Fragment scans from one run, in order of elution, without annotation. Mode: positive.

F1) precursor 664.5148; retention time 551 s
115.1106   5.2, 117.0907   4.7, 173.1522   12.6, 175.1355   8.2, 231.1957   7.1, 248.1862   3.5, 262.1073   3.5, 269.7194   3.6, 299.3557   3.6, 311.2271   4.4, 349.2723   5.2, 371.2407   4.4, 389.2520   4.4, 495.2591   3.6, 551.3157   3.7, 655.9949   20.2, 656.4965   17.3, 657.0048   5.8, 657.4980   4.3, 662.4797   3.6, 662.5397   4.8, 664.5104   100.0

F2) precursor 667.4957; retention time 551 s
115.1117   12.4, 116.1159   5.4, 117.0901   9.4, 173.1546   20.8, 186.1209   4.3, 231.1996   5.2, 233.1793   8.1, 283.2601   5.9, 298.7452   4.5, 301.2195   5.6, 655.9969   8.1, 656.4948   16.2, 656.9982   9.7, 658.4681   9.3, 659.4816   8.0, 663.8104   6.2, 664.5112   92.0, 664.8300   5.1, 664.8829   5.1, 665.0123   100.0, 665.5123   37.0, 667.4932   69.2

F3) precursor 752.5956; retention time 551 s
111.1149   7.9, 129.9914   7.2, 199.1754   7.2, 227.2013   100.0, 228.2012   38.7, 243.1753   8.2, 255.2274   12.3, 260.7058   8.8, 265.1805   7.2, 283.2586   8.5, 303.1653   6.9, 307.2360   7.2, 337.1148   7.6, 366.1395   6.9, 422.3570   6.9, 473.3860   7.6, 477.3871   7.9, 528.8413   7.9, 749.5728   9.7, 750.5610   9.7, 750.6309   7.6, 752.5894   47.8

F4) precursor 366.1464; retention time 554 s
121.1022   55.0, 151.0949   50.0, 160.1064   55.0, 179.0931   100.0, 179.1835   50.0, 243.0996   42.5, 331.2417   62.5

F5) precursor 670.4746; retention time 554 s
115.1125   4.9, 173.1526   11.5, 174.1578   4.6, 233.1757   4.8, 243.1782   4.0, 272.1981   6.3, 658.4687   4.6, 658.9764   9.7, 659.4844   4.9, 666.9895   100.0, 667.4885   97.9, 667.9904   54.0, 668.4936   23.9, 670.4707   24.2

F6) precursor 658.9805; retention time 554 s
115.1138   43.6, 116.1142   21.4, 117.0911   40.9, 173.1531   73.6, 174.1554   15.2, 214.1541   24.8, 231.1933   48.5, 233.1734   19.5, 243.1730   23.4, 250.1966   13.9, 269.7199   26.4, 270.2196   13.9, 289.2410   22.4, 298.7425   47.2, 299.2446   15.5, 327.7624   24.4, 589.4843   15.2, 590.4857   15.2, 655.9961   99.7, 656.4997   100.0, 657.0029   29.7, 658.9769   34.6

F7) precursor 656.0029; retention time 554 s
115.1120   28.4, 117.0910   23.2, 173.1540   56.8, 174.1587   9.4, 175.1311   11.2, 231.1970   20.1, 233.1747   13.8, 234.1751   7.3, 241.1995   6.9, 243.1775   7.5, 250.2027   6.4, 269.7217   36.8, 270.2227   7.5, 289.2397   13.7, 298.7398   21.3, 327.7624   11.6, 328.2629   7.1, 330.2424   12.6, 356.7770   13.3, 385.8015   6.7, 589.4803   8.4, 655.9982   100.0

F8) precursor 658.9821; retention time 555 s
115.1125   22.2, 117.0918   16.3, 173.1539   82.4, 174.1557   17.2, 175.1338   22.6, 231.1944   46.9, 233.1765   35.4, 241.1978   12.4, 243.1790   10.7, 269.7229   24.6, 270.2184   18.7, 289.2383   15.9, 291.2175   12.6, 298.7382   13.9, 301.2187   17.2, 327.7637   14.6, 356.7812   15.2, 405.3195   11.1, 655.9972   97.0, 656.5001   100.0, 657.0024   77.8, 658.9781   37.8

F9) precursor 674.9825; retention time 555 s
107.9634   17.3, 112.1211   11.1, 211.2054   11.9, 255.2302   40.3, 279.2327   16.4, 282.6975   11.1, 294.2830   15.5, 387.2328   11.1, 532.3907   11.9, 562.3716   11.5, 589.4894   25.2, 590.4910   18.6, 640.6547   11.9, 667.4709   19.9, 670.9702   36.3, 671.4733   61.5, 671.9772   26.1, 672.4861   12.4, 672.5139   14.6, 672.5813   11.9, 673.4800   18.6, 674.9760   100.0

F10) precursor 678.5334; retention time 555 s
117.0892   11.4, 173.1541   26.8, 231.1964   8.9, 255.2292   61.8, 256.2306   11.4, 283.2616   13.2, 297.2766   12.9, 300.2646   9.3, 326.2204   9.3, 365.1360   16.1, 440.2845   9.3, 495.2485   8.9, 590.4747   12.9, 663.4563   11.4, 665.4524   12.9, 674.9756   26.4, 675.4722   49.3, 675.9716   22.5, 676.4870   15.0, 676.5447   10.7, 676.9891   11.1, 678.5253   100.0

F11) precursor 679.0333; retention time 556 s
115.1122   12.8, 177.1110   11.5, 255.2321   61.5, 256.2334   10.5, 269.2527   12.8, 289.2365   12.5, 298.2902   11.5, 365.1337   15.5, 495.2643   15.8, 641.3691   11.2, 663.4548   14.1, 670.5162   11.5, 675.4804   44.1, 675.9711   44.4, 676.4665   16.4, 676.6004   12.8, 676.6383   14.1, 676.9689   14.5, 677.1578   11.8, 677.4487   54.9, 677.5138   25.0, 679.0289   100.0

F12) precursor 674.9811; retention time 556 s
115.1160   7.0, 117.0905   9.8, 157.1192   6.0, 173.1549   9.5, 228.1976   6.2, 255.2291   14.0, 347.1354   6.5, 401.1305   6.5, 605.4529   7.5, 656.0056   6.0, 667.9609   6.0, 670.0308   6.5, 670.5056   8.8, 670.9653   15.3, 671.4763   18.5, 671.8680   7.0, 671.9747   13.5, 672.4888   13.8, 672.5712   10.5, 672.6226   7.8, 673.4664   8.8, 674.9763   100.0

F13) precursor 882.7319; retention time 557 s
145.1223   100.0, 146.1257   19.2, 173.1591   8.6, 217.1802   50.3, 218.1838   11.4, 244.1683   11.1, 289.2373   51.1, 290.2420   16.7, 361.2910   15.3, 362.2957   9.4, 433.3529   36.1, 505.4142   18.9, 577.4584   10.8, 616.4753   8.3, 649.5156   7.5, 712.9679   8.1, 721.5814   8.3, 793.6590   7.8, 814.5610   8.3, 865.6920   28.6, 866.6962   12.2, 882.7274   35.5

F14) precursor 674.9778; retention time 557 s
117.0894   8.0, 155.1120   8.9, 255.2320   23.3, 260.7282   8.6, 261.2056   7.7, 269.2425   11.8, 280.1925   11.2, 295.2693   9.6, 297.2917   9.9, 337.0964   11.2, 365.1304   18.8, 589.4760   9.9, 666.9544   14.7, 670.4849   11.2, 670.9762   32.9, 671.4711   15.0, 671.9709   40.3, 672.4882   20.1, 672.5464   8.3, 672.6087   9.9, 673.1833   10.2, 674.9745   100.0

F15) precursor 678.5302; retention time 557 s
115.1089   7.5, 117.0891   8.6, 173.1569   11.2, 175.1304   13.1, 227.2000   8.4, 255.2311   17.9, 283.2625   11.2, 285.2268   5.8, 297.2727   7.3, 365.1312   12.3, 495.2702   6.9, 551.3309   10.6, 607.3906   9.3, 666.4575   8.0, 674.9753   27.8, 675.4706   58.4, 675.9772   22.2, 676.4852   17.2, 676.5392   8.8, 676.6084   10.6, 676.6584   9.5, 678.5251   100.0

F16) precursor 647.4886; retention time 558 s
115.1120   42.5, 117.0909   17.1, 173.1552   100.0, 174.1572   15.0, 175.1286   13.6, 231.1943   33.8, 233.1744   17.1, 283.2632   15.3, 291.2136   19.9, 309.2806   11.8, 349.2555   20.9, 407.3082   12.5, 465.3356   18.5, 561.4480   36.9, 562.4490   14.6, 644.5285   22.6, 644.9697   19.5, 645.4664   18.1, 645.5069   17.4, 645.5793   18.8, 645.9573   13.6, 647.4857   19.9

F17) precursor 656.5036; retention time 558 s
115.1119   40.6, 117.0905   33.7, 159.1383   8.8, 173.1538   100.0, 174.1562   11.1, 175.1327   18.4, 185.1359   14.9, 203.1630   10.0, 214.1554   30.9, 231.1945   49.4, 232.1922   9.5, 233.1733   31.6, 241.1992   8.4, 243.1747   20.5, 261.2062   10.5, 269.7197   18.8, 289.2367   23.6, 298.7409   10.3, 301.2169   8.7, 347.2806   20.9, 405.3222   16.8, 463.3678   11.5

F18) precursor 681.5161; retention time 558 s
115.1117   9.3, 125.0990   10.1, 173.1553   9.7, 255.2357   10.1, 297.2783   14.0, 337.1074   15.6, 365.1357   21.4, 495.2723   11.3, 656.0164   12.8, 670.0288   15.2, 677.9565   23.0, 678.0411   18.3, 678.1337   10.5, 678.4539   14.4, 678.5272   100.0, 678.5928   10.5, 678.8431   10.5, 678.9502   19.8, 679.0284   83.3, 679.5299   86.8, 679.6146   10.9, 681.5098   36.2

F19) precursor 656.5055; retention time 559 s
115.1117   42.3, 117.0914   26.9, 118.0952   9.7, 157.1212   9.0, 173.1541   100.0, 175.1321   34.9, 185.1335   32.0, 214.1541   35.9, 231.1959   68.0, 232.1950   11.8, 233.1744   41.5, 243.1763   18.2, 269.7200   14.8, 289.2386   32.6, 290.2414   18.1, 291.2191   9.9, 298.7425   13.7, 347.2778   18.5, 349.2567   9.2, 405.3214   10.9, 424.3258   10.5, 463.3612   12.9

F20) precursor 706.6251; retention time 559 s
138.0974   7.1, 175.1400   8.5, 227.2004   11.9, 228.1998   12.2, 255.2319   19.6, 283.2650   100.0, 284.2698   14.5, 355.0664   6.8, 551.3376   7.1, 561.4355   7.1, 608.3965   6.8, 669.4705   19.9, 669.9628   8.5, 670.1735   7.7, 670.4787   10.2, 684.9484   7.7, 703.6312   7.4, 703.9506   8.2, 704.4360   8.5, 704.5126   13.1, 704.6017   9.1, 706.6168   73.9

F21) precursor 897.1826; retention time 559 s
115.1103   15.4, 117.0909   24.6, 159.0965   8.5, 173.1199   10.8, 173.1538   14.6, 177.1189   8.5, 195.1487   9.2, 231.1970   35.4, 232.2027   9.2, 233.1737   9.2, 234.1827   10.4, 255.2484   11.2, 283.2859   8.5, 310.2717   9.6, 563.2107   14.2, 814.5659   19.6, 815.0855   13.1, 815.5587   11.9, 892.6250   8.8, 893.6550   15.0, 894.5970   13.5, 897.1794   100.0

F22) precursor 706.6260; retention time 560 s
175.9618   9.8, 225.1734   8.4, 233.1810   10.4, 251.1893   8.4, 255.2296   15.5, 256.2298   14.8, 283.2644   100.0, 284.2644   18.2, 285.2751   8.4, 301.2676   12.5, 308.2821   8.8, 309.2826   12.1, 327.0764   13.8, 365.1290   11.8, 439.2041   8.1, 563.4652   8.1, 669.4790   11.8, 669.9823   7.7, 692.7856   8.4, 702.6322   11.8, 703.4784   10.1, 706.6167   83.8

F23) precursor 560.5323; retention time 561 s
147.0990   7.6, 173.1381   7.6, 211.2196   8.6, 227.2003   32.2, 231.1978   7.6, 241.2134   11.8, 249.1484   9.9, 255.2315   59.9, 256.2357   16.1, 267.2264   15.5, 269.2475   100.0, 270.2502   9.9, 282.2494   7.9, 283.2643   24.3, 331.2774   7.9, 351.2366   9.5, 361.2905   8.9, 365.1962   10.9, 541.4775   11.2, 543.4963   14.1, 544.4969   11.8, 545.5236   8.6

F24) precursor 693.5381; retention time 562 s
101.0570   7.6, 115.1114   13.5, 117.0897   11.3, 173.1516   12.5, 187.0984   7.0, 263.2356   7.0, 269.7126   8.0, 283.2578   8.3, 310.3275   7.6, 385.7979   7.3, 387.2715   8.0, 472.8795   8.3, 497.3782   8.0, 681.4091   8.3, 685.0135   14.1, 686.0311   8.9, 690.4531   12.2, 690.5830   11.0, 690.9619   7.3, 691.5166   23.2, 692.0187   9.8, 693.5316   100.0

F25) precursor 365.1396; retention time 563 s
135.1022   4.0, 243.1037   4.3, 277.1654   4.0, 363.3028   4.3, 365.1354   100.0

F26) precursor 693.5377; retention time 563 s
99.0808   2.9, 115.1106   4.3, 117.0915   3.4, 173.1546   12.5, 175.1315   3.8, 231.1942   6.4, 233.1741   2.9, 269.7167   2.9, 280.2552   4.8, 283.2611   3.1, 327.7658   2.7, 366.2798   3.5, 685.0201   5.4, 685.5172   6.0, 686.0145   5.9, 686.4993   3.1, 688.4946   3.3, 691.4360   3.0, 691.5155   8.6, 691.7811   2.8, 692.0144   3.7, 693.5320   100.0

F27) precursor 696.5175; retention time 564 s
115.1116   13.9, 117.0924   9.4, 173.1510   9.6, 175.1326   5.6, 231.1952   5.1, 269.7169   5.0, 283.2578   4.4, 371.2406   5.2, 619.4304   5.0, 641.6404   4.1, 685.0350   6.3, 685.5233   9.4, 686.0196   4.7, 686.5306   4.7, 687.4985   4.1, 693.5305   79.8, 694.0343   100.0, 694.5369   31.0, 696.5076   65.7

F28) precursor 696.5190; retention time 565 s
115.1119   8.9, 173.1536   6.9, 231.1955   5.4, 298.7369   4.7, 685.0165   8.5, 685.5183   9.5, 693.5300   85.3, 694.0316   100.0, 694.5368   33.2, 696.5099   45.0

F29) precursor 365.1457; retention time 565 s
105.0306   62.1, 114.1255   72.4, 116.9850   89.6, 141.0025   65.5, 151.0956   100.0, 155.0623   65.5, 349.2311   65.5

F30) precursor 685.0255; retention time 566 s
101.0970   57.6, 115.1107   39.0, 117.0894   39.0, 173.1522   53.4, 175.1294   22.9, 231.1963   100.0, 233.1751   50.9, 269.7156   58.5, 289.2059   27.1, 298.7423   37.3, 299.2405   30.5, 327.7654   29.7, 330.2378   29.7, 347.2793   23.7, 385.8098   23.7, 414.8300   34.7, 577.6120   22.9, 616.5124   25.4, 664.2317   22.9, 681.5667   34.7, 683.1588   29.7, 683.4810   40.7

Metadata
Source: Homo sapiens
Mass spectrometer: maXis
Material: skin swab
Study: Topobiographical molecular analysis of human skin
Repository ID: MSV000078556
